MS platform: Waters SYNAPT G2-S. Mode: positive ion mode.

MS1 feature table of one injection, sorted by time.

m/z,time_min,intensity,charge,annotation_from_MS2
870.736,2.94,7.7e2,-,
984.311,2.97,7.3e2,-,
288.253,3.00,2.2e3,1,
761.237,3.00,1.3e3,-,
565.533,3.00,7.7e2,-,
732.164,3.04,9.1e2,-,
977.820,3.04,6.5e2,-,
895.753,3.09,6.9e2,-,
1054.345,3.13,2.3e3,-,
1056.358,3.13,1.4e3,-,
874.765,3.13,9.3e2,-,
317.289,3.13,5.9e2,-,
857.717,3.13,5.6e2,-,
522.610,3.16,7.9e2,-,
861.750,3.16,7.0e2,-,
835.272,3.19,2.2e3,-,
871.749,3.19,1.2e3,-,
314.342,3.19,1.1e3,-,
1128.358,3.19,1.0e3,-,
769.736,3.19,7.7e2,-,
850.820,3.19,7.1e2,-,
104.100,3.23,5.8e2,-,
887.771,3.26,7.2e2,-,
910.300,3.26,7.1e2,-,
241.178,3.32,1.2e3,-,
711.234,3.35,1.3e3,-,
872.745,3.35,7.0e2,1,
887.791,3.35,5.7e2,-,
200.233,3.38,3.5e3,-,
402.364,3.38,8.4e2,-,
902.800,3.38,6.0e2,-,
503.119,3.38,5.8e2,-,
316.286,3.42,2.8e3,1,
270.279,3.42,6.5e2,-,
915.827,3.42,5.9e2,-,
801.727,3.42,5.8e2,-,
983.321,3.45,1.6e3,1,
268.299,3.45,1.2e3,-,
638.636,3.45,5.7e2,-,
859.751,3.48,2.4e3,-,
897.772,3.48,6.7e2,-,
670.645,3.48,6.0e2,-,
306.309,3.48,6.0e2,-,
820.708,3.54,9.0e2,-,
888.783,3.54,8.5e2,-,
776.654,3.54,7.4e2,-,
654.624,3.54,6.3e2,-,
848.737,3.54,5.8e2,-,
334.340,3.57,4.0e3,-,
228.265,3.57,2.0e3,-,
240.229,3.57,1.2e3,-,
791.672,3.57,8.3e2,-,
216.256,3.57,6.2e2,-,
624.643,3.57,5.9e2,-,
344.318,3.61,1.9e3,-,
801.723,3.61,7.3e2,-,
929.842,3.61,6.7e2,-,
353.213,3.61,6.2e2,-,
876.842,3.61,5.8e2,-,
214.249,3.64,2.4e4,-,
833.274,3.64,3.8e3,-,
808.769,3.64,6.8e2,-,
130.153,3.67,2.7e3,-,
860.752,3.67,1.6e3,-,
241.269,3.67,1.1e3,-,
185.112,3.67,7.7e2,-,
936.932,3.67,7.3e2,-,
878.852,3.67,7.1e2,-,
332.333,3.73,1.5e5,1,C23H42N [M]+
796.769,3.73,7.0e3,-,
810.785,3.73,5.0e3,-,
242.282,3.73,4.2e3,1,
579.550,3.73,1.4e3,-,
880.868,3.73,1.2e3,-,
111.085,3.73,8.4e2,-,
934.919,3.73,8.1e2,-,
908.900,3.73,7.7e2,-,
873.303,3.73,7.7e2,1,
1059.344,3.73,7.6e2,-,
798.781,3.73,7.6e2,-,
820.772,3.73,7.4e2,-,
947.322,3.73,7.2e2,-,
694.658,3.73,6.9e2,-,
829.759,3.73,6.6e2,1,
738.263,3.73,6.4e2,-,
794.753,3.73,6.2e2,1,
824.802,3.76,4.8e3,-,
782.752,3.76,3.6e3,-,
228.229,3.76,1.3e3,-,
866.853,3.76,1.1e3,-,
915.809,3.76,8.6e2,-,
682.657,3.76,6.9e2,-,
698.679,3.76,6.5e2,-,
958.865,3.76,5.7e2,-,
551.646,3.80,3.1e3,-,
669.644,3.80,2.2e3,-,
536.179,3.80,1.5e3,-,
850.818,3.80,1.0e3,-,
270.315,3.80,8.1e2,-,
857.724,3.80,8.1e2,-,
